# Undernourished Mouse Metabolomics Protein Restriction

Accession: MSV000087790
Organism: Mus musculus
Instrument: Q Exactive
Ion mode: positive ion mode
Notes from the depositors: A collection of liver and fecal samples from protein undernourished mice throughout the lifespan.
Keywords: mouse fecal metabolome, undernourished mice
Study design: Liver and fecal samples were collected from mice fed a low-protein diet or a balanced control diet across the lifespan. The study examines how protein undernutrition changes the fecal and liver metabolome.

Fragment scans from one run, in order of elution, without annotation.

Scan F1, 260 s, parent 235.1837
86.0975 / 100
191.0839 / 97
217.0998 / 91
147.0935 / 45
235.1834 / 26
173.0731 / 24
189.1047 / 22
161.1094 / 17
145.0778 / 13
118.0666 / 12

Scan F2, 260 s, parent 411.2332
180.1041 / 100
138.0931 / 57
274.1469 / 50
107.0505 / 32
168.1040 / 17
108.0821 / 15
305.1899 / 7
411.2323 / 7
120.0824 / 5
214.1250 / 4

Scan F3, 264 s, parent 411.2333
180.1041 / 100
138.0931 / 23
274.1470 / 17
107.0505 / 16
305.1898 / 9
168.1040 / 6
120.0823 / 6
411.2325 / 5
108.0821 / 5
162.0934 / 3

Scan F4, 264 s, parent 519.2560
272.1311 / 100
382.1697 / 27
138.0930 / 22
519.2586 / 16
123.0459 / 15
107.0504 / 14
154.0880 / 10
136.0774 / 7
254.1207 / 7
94.0664 / 6

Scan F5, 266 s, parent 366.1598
123.0456 / 100
149.0616 / 58
121.0663 / 37
167.0723 / 13
93.0711 / 3
165.0565 / 2
55.0188 / 2

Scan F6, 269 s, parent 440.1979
147.0458 / 100
107.0505 / 24
309.1005 / 17
119.0505 / 9
91.0554 / 4
165.0567 / 3
97.0297 / 3
79.0552 / 3

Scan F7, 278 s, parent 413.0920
125.0249 / 100
413.0913 / 91
107.0505 / 61
97.0298 / 56
271.0634 / 50
165.0204 / 31
153.0200 / 26
277.0385 / 23
395.0797 / 20
149.0257 / 16

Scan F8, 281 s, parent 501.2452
272.1312 / 100
107.0504 / 20
366.1742 / 16
136.0775 / 13
501.2440 / 13
254.1202 / 6
154.0883 / 5
260.1311 / 4
212.1096 / 4
257.1076 / 3

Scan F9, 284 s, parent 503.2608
272.1312 / 100
107.0504 / 22
138.0931 / 22
366.1740 / 18
503.2601 / 12
254.1203 / 7
260.1309 / 5
154.0881 / 5
212.1096 / 4
397.2177 / 4

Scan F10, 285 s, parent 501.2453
272.1311 / 100
366.1742 / 30
136.0774 / 29
107.0504 / 28
501.2458 / 9
154.0880 / 8
254.1197 / 7
260.1305 / 6
212.1097 / 4
200.1094 / 3

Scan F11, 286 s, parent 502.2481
272.1311 / 100
136.0775 / 51
107.0504 / 48
273.1346 / 44
366.1742 / 32
367.1769 / 29
154.0880 / 14
260.1311 / 11
137.0805 / 10
108.0538 / 8

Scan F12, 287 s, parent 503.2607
272.1312 / 100
366.1739 / 30
107.0504 / 26
138.0930 / 25
503.2598 / 14
154.0881 / 8
254.1205 / 7
260.1313 / 7
212.1095 / 6
200.1092 / 4

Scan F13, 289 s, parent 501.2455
272.1313 / 100
366.1741 / 63
136.0775 / 56
107.0505 / 50
154.0879 / 17
260.1315 / 13
501.2454 / 13
94.0663 / 9
254.1199 / 7
212.1097 / 4

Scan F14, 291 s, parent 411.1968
177.0569 / 100
147.0457 / 55
145.0302 / 51
235.1474 / 25
265.1573 / 23
117.0351 / 22
119.0505 / 10
411.1950 / 8
149.0615 / 5
218.1193 / 5

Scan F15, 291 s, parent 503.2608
272.1313 / 100
138.0932 / 43
366.1742 / 41
107.0505 / 35
503.2597 / 16
260.1308 / 10
154.0882 / 10
254.1200 / 7
397.2167 / 4
212.1088 / 4

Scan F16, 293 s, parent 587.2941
343.1691 / 100
587.2924 / 42
164.0726 / 20
136.0773 / 19
211.1256 / 9
465.2315 / 8
225.1409 / 7
180.1042 / 6
464.2240 / 5
162.0932 / 3

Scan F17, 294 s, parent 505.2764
168.1040 / 100
107.0504 / 89
399.2327 / 88
108.0821 / 63
505.2754 / 63
274.1473 / 43
214.1252 / 25
150.0930 / 23
293.1895 / 21
275.1788 / 19

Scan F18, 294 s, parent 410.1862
107.0504 / 100
213.0934 / 41
119.0506 / 18
91.0552 / 6
79.0550 / 4

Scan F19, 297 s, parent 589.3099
343.1691 / 100
589.3088 / 43
136.0774 / 21
164.0726 / 18
123.0456 / 7
211.1256 / 6
225.1415 / 4
283.1469 / 4
180.1037 / 4
467.2437 / 4

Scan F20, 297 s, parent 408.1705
105.0348 / 100
107.0505 / 31
267.0893 / 24
69.0344 / 9
127.0406 / 7
231.0676 / 4
249.0783 / 4
79.0551 / 2

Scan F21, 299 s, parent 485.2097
243.0904 / 100
378.1576 / 82
244.0975 / 11
172.0887 / 8
216.0794 / 7
379.1648 / 6
257.1063 / 5
244.0756 / 2
186.1051 / 2

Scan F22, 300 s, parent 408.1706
105.0348 / 100
107.0505 / 30
267.0895 / 28
127.0406 / 9
69.0344 / 9
249.0788 / 4
231.0677 / 4
79.0552 / 2

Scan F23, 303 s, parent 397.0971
277.0375 / 100
153.0202 / 45
165.0201 / 42
113.0247 / 35
397.0959 / 28
125.0251 / 22
97.0297 / 14
273.0780 / 11
147.0459 / 10
183.0311 / 5

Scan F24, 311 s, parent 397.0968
277.0377 / 100
397.0969 / 78
165.0205 / 70
153.0203 / 66
125.0252 / 45
273.0794 / 35
113.0248 / 31
147.0460 / 30
97.0297 / 27
285.0806 / 9

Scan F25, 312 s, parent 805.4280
180.1041 / 100
343.1692 / 59
272.1310 / 42
303.1737 / 38
344.1762 / 20
668.3402 / 20
164.0725 / 15
124.0771 / 14
468.2533 / 11
138.0926 / 10

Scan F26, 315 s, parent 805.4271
180.1042 / 100
343.1692 / 59
303.1743 / 41
272.1313 / 41
668.3403 / 22
344.1768 / 21
124.0773 / 14
164.0725 / 13
591.3205 / 13
468.2552 / 12

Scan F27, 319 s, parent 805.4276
180.1044 / 100
343.1699 / 58
303.1740 / 43
272.1307 / 42
344.1780 / 22
468.2539 / 19
164.0727 / 17
668.3359 / 14
124.0777 / 14
699.3853 / 13

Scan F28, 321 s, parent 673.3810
126.0235 / 100
480.2855 / 52
462.2719 / 26
337.2565 / 11
159.1195 / 10
498.2946 / 9
145.1030 / 9
107.0867 / 8
133.1031 / 8
147.1191 / 7

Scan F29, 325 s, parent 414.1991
151.0772 / 100
126.0235 / 29
191.1086 / 17
289.1833 / 14
123.0820 / 12
95.0868 / 7
264.1294 / 6
69.0707 / 6
271.1726 / 6
276.1303 / 6

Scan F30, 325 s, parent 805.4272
343.1690 / 100
180.1042 / 62
591.3250 / 29
303.1741 / 24
164.0727 / 17
344.1762 / 13
136.0773 / 10
124.0774 / 9
468.2556 / 7
272.1320 / 7

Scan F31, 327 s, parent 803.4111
343.1690 / 100
180.1043 / 49
589.3087 / 38
164.0725 / 22
344.1755 / 20
136.0775 / 12
468.2569 / 12
301.1587 / 12
272.1321 / 10
803.4105 / 8

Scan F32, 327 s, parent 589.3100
589.3083 / 100
346.1950 / 90
464.2230 / 78
333.1873 / 43
465.2312 / 35
348.2113 / 25
406.2178 / 23
299.1441 / 15
332.1800 / 11
405.2074 / 11

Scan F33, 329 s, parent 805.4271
343.1689 / 100
180.1041 / 57
591.3243 / 34
303.1736 / 25
164.0728 / 14
344.1765 / 14
593.3419 / 10
136.0774 / 9
805.4246 / 8
468.2546 / 8

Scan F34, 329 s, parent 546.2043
105.0348 / 100
107.0504 / 35
267.0893 / 28
69.0344 / 8
127.0405 / 8
249.0785 / 4
231.0677 / 3
95.0502 / 2
97.0296 / 2

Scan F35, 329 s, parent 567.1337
567.1329 / 100
105.0346 / 12
195.0079 / 10
441.2116 / 5
184.1385 / 4
142.1692 / 4
513.1487 / 4
392.1964 / 4
95.0868 / 4
216.8750 / 3

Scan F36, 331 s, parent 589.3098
589.3083 / 100
346.1954 / 90
464.2238 / 87
333.1875 / 52
465.2301 / 42
348.2095 / 28
406.2173 / 27
392.2015 / 13
299.1419 / 12
318.1637 / 12

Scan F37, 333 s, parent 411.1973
166.0883 / 100
148.0775 / 33
273.1621 / 19
121.0300 / 19
291.1738 / 16
107.0506 / 15
286.1109 / 13
106.0665 / 12
226.0887 / 7
411.1960 / 7

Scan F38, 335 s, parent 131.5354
86.0975 / 100
88.0053 / 55
97.0107 / 22
115.9658 / 8
78.9999 / 5
69.0708 / 5
116.9731 / 4
89.1163 / 3
106.0164 / 2

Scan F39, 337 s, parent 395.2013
271.1234 / 100
395.2011 / 91
272.1314 / 72
226.1252 / 44
212.1095 / 36
124.0774 / 24
198.0939 / 16
120.0822 / 15
254.1199 / 10
96.0818 / 5

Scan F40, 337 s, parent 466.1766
105.0348 / 100
107.0504 / 35
267.0893 / 25
127.0406 / 10
69.0344 / 8
249.0783 / 5
231.0685 / 5
79.0551 / 2
97.0661 / 2

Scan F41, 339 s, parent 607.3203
166.0883 / 100
148.0774 / 49
291.1738 / 38
106.0665 / 9
273.1619 / 5
357.1483 / 3

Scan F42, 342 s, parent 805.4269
180.1042 / 100
343.1693 / 91
303.1743 / 33
344.1768 / 29
272.1318 / 21
164.0726 / 16
591.3240 / 16
593.3423 / 15
124.0776 / 14
285.1624 / 12

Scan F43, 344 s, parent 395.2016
271.1233 / 100
395.2008 / 86
272.1312 / 62
226.1252 / 40
212.1095 / 32
124.0774 / 21
198.0938 / 15
120.0824 / 15
254.1204 / 7
270.1167 / 5

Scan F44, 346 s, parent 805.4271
180.1041 / 100
343.1693 / 88
303.1745 / 44
591.3260 / 25
344.1765 / 22
272.1318 / 19
124.0774 / 18
468.2529 / 16
164.0731 / 14
593.3376 / 11

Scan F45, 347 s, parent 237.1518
179.1089 / 100
137.0978 / 40
159.1190 / 36
123.0820 / 27
177.1296 / 22
119.0872 / 17
161.0983 / 15
135.1183 / 12
95.0868 / 10
144.0950 / 8

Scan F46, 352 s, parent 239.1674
123.0820 / 100
121.1028 / 21
101.0610 / 17
105.0348 / 13
59.0501 / 13
163.1133 / 12
181.1252 / 11
163.0775 / 8
105.0715 / 5
145.1032 / 5

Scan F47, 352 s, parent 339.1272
295.1365 / 100
119.0506 / 46
321.1143 / 39
339.1271 / 31
202.2040 / 8
95.8730 / 7

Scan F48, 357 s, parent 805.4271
180.1041 / 100
343.1691 / 64
344.1763 / 40
303.1740 / 37
468.2550 / 23
285.1627 / 18
272.1313 / 17
164.0726 / 15
124.0771 / 14
699.3829 / 13

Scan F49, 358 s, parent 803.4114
180.1042 / 100
343.1695 / 87
344.1771 / 65
285.1644 / 25
468.2558 / 23
272.1307 / 22
164.0727 / 22
301.1576 / 21
303.1744 / 19
697.3666 / 17

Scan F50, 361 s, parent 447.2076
133.0666 / 100
105.0713 / 11
297.1365 / 6
79.0553 / 4
81.0345 / 3
279.1256 / 3
55.0551 / 2
111.0454 / 2
107.0869 / 2
334.7321 / 2

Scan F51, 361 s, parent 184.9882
116.9734 / 100
117.9812 / 91
114.9577 / 49
115.9655 / 28
132.9685 / 27
161.9714 / 20
58.9435 / 16
123.1186 / 10
139.9898 / 10
74.9385 / 9

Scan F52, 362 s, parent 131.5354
86.0975 / 100
88.0054 / 99
97.0108 / 43
115.9656 / 12
116.9734 / 6
78.9998 / 5
69.0708 / 4
87.0052 / 3
89.1162 / 3

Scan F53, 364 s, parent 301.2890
240.2351 / 100
301.2888 / 19
57.0709 / 10
71.0864 / 5
95.0868 / 5
183.1768 / 4
85.1023 / 4
109.1028 / 3
81.0709 / 2
58.0661 / 2

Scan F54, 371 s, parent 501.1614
107.0505 / 100
407.1175 / 43
395.1173 / 33
177.0204 / 20
195.0318 / 19
313.0740 / 19
165.0204 / 14
109.0297 / 10
301.0746 / 10
271.0633 / 9

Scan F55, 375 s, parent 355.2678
355.2671 / 100
105.0709 / 19
119.0871 / 17
107.0868 / 17
93.0710 / 15
159.1196 / 13
145.1030 / 13
121.1027 / 13
133.1027 / 11
67.0551 / 10

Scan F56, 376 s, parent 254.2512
254.2508 / 100
67.0551 / 18
56.0504 / 14
83.0866 / 12
55.0553 / 11
224.2401 / 10
81.0708 / 9
189.7702 / 8
98.9169 / 8
69.0709 / 8

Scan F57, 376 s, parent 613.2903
462.2727 / 100
126.0236 / 60
480.2845 / 49
498.2946 / 44
337.2568 / 30
516.3041 / 21
209.1349 / 20
319.2455 / 19
227.1467 / 15
208.0671 / 13

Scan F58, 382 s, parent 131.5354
86.0975 / 100
88.0053 / 100
97.0107 / 41
115.9654 / 19
78.9999 / 6
69.0707 / 5
116.9732 / 4
89.1167 / 2
72.0818 / 2

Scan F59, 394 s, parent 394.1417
376.2635 / 100
377.2667 / 67
57.0708 / 33
179.0362 / 20
300.0984 / 12
180.0395 / 10
299.0952 / 9
302.1902 / 9
209.1309 / 8
287.0948 / 7

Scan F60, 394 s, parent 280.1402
106.0664 / 100
246.1516 / 14
280.1378 / 10
149.0254 / 9
150.0284 / 5
220.0626 / 5
202.0531 / 5
201.0498 / 3
91.0555 / 3
118.0662 / 3
